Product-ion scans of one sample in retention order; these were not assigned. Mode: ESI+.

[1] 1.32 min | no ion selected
  194.000=100
  150.100=53

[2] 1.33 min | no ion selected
  194.000=100
  150.100=53
  208.000=9
  156.100=5

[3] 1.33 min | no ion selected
  194.000=100
  150.100=66
  208.000=2
  156.100=2

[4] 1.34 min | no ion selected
  194.000=100
  150.100=73
  208.000=14

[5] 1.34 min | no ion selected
  194.000=100
  150.100=92
  208.000=9

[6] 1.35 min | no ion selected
  194.000=100
  150.100=86
  208.000=13

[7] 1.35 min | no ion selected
  150.100=100
  194.000=67
  208.000=10

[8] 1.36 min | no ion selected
  150.100=100
  194.000=72
  208.000=7
  156.100=3

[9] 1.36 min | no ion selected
  150.100=100
  194.000=44
  208.000=6
  156.100=5

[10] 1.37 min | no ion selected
  150.100=100
  194.000=20
  156.100=3
  208.000=3

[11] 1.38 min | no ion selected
  150.100=100
  194.000=12
  156.100=2

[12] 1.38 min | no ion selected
  150.100=100
  194.000=4

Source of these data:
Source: Mus musculus
Acquired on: Waters Xevo-TQ-S
Treatment: TCDD
Time: 28 days
Method: ion-pair reversed phase LC-MS/MS, Xevo TQ-S
Dose: 10.0 microgram per kilogram
Material: Liver
Run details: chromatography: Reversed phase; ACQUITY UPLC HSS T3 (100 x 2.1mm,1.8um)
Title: Prj171 Mm TCDD RDDR-28D Male
